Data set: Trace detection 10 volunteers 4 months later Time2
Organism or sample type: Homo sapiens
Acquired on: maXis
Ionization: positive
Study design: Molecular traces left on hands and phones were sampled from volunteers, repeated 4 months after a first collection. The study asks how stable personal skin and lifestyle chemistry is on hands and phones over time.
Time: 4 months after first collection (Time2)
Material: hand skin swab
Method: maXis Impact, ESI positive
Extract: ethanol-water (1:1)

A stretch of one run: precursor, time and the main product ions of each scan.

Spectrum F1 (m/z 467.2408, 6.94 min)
m/z (Th) | 467.244 | 283.180 | 465.240 | 425.211 | 465.282 | 166.086 | 464.239 | 133.084 | 446.403 | 464.745 | 200.209 | 187.989 | 416.263 | 212.188
RelativeIntensity | 1000 | 136 | 124 | 98 | 96 | 92 | 91 | 85 | 85 | 80 | 77 | 76 | 73 | 71

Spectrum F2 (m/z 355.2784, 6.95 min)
m/z (Th) | 355.280 | 263.237 | 245.226 | 338.270 | 337.269 | 91.053 | 249.118 | 353.257 | 313.186 | 353.323 | 163.109 | 97.042 | 107.096 | 331.290
RelativeIntensity | 1000 | 187 | 148 | 138 | 137 | 127 | 120 | 117 | 115 | 115 | 109 | 102 | 101 | 101

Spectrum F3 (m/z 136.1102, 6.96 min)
m/z (Th) | 136.112 | 121.085
RelativeIntensity | 1000 | 88

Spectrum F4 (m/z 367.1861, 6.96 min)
m/z (Th) | 367.186 | 365.149 | 142.938 | 365.118 | 324.320 | 298.186 | 230.149 | 199.059 | 327.225 | 162.064 | 240.237 | 297.165 | 299.191 | 337.195
RelativeIntensity | 1000 | 522 | 467 | 298 | 246 | 235 | 232 | 204 | 204 | 201 | 187 | 187 | 187 | 183

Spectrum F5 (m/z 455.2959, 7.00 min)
m/z (Th) | 455.298 | 453.283 | 317.202 | 338.339 | 435.283 | 293.178 | 171.162 | 203.097 | 177.121 | 254.135 | 169.051 | 168.033 | 412.341 | 254.890
RelativeIntensity | 1000 | 204 | 140 | 84 | 75 | 71 | 70 | 70 | 68 | 68 | 67 | 65 | 65 | 64

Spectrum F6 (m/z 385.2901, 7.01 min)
m/z (Th) | 385.293 | 338.342 | 317.207 | 383.324 | 282.278 | 95.052 | 310.171 | 279.171 | 283.279 | 118.080 | 285.102 | 364.249 | 109.099 | 141.011
RelativeIntensity | 1000 | 151 | 124 | 79 | 78 | 72 | 66 | 65 | 65 | 62 | 61 | 59 | 56 | 56

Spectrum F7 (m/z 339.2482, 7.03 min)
m/z (Th) | 339.252 | 124.049 | 337.273 | 202.117 | 235.067 | 337.101 | 214.799 | 269.223 | 241.114 | 273.173 | 315.108 | 317.214 | 198.125 | 318.193
RelativeIntensity | 1000 | 157 | 157 | 152 | 152 | 152 | 141 | 141 | 138 | 138 | 133 | 133 | 130 | 130

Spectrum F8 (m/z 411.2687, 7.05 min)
m/z (Th) | 411.273 | 311.293 | 409.259 | 338.357 | 409.297 | 99.115 | 312.285 | 181.100 | 387.219 | 291.155 | 318.051 | 398.445 | 371.168 | 376.328
RelativeIntensity | 1000 | 85 | 43 | 40 | 38 | 36 | 36 | 34 | 34 | 32 | 32 | 32 | 31 | 31

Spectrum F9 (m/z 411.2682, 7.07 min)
m/z (Th) | 411.271 | 409.260 | 173.078 | 368.189 | 376.317 | 240.228 | 311.297 | 266.259 | 393.340 | 142.086 | 368.252 | 370.187 | 371.828 | 377.312
RelativeIntensity | 1000 | 196 | 164 | 124 | 94 | 82 | 80 | 78 | 77 | 75 | 75 | 75 | 75 | 75

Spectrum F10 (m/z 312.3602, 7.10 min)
m/z (Th) | 312.361 | 273.185 | 308.337 | 292.992 | 159.115 | 107.963 | 159.080 | 219.047 | 147.122 | 119.130
RelativeIntensity | 1000 | 77 | 72 | 68 | 56 | 50 | 50 | 47 | 44 | 22

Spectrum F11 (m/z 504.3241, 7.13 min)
m/z (Th) | 504.327 | 273.181 | 274.182 | 502.317 | 367.243 | 308.219 | 502.275 | 293.252 | 166.088 | 275.190 | 472.798 | 188.103 | 227.234 | 183.096
RelativeIntensity | 1000 | 983 | 253 | 208 | 113 | 99 | 89 | 88 | 87 | 87 | 87 | 85 | 85 | 84

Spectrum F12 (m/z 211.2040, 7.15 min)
m/z (Th) | 85.100 | 109.101 | 95.086 | 97.105 | 84.091 | 81.067 | 137.131 | 123.114 | 138.134 | 193.132 | 195.100 | 99.113 | 193.093 | 111.112
RelativeIntensity | 1000 | 727 | 698 | 620 | 508 | 467 | 442 | 384 | 384 | 314 | 289 | 285 | 252 | 231
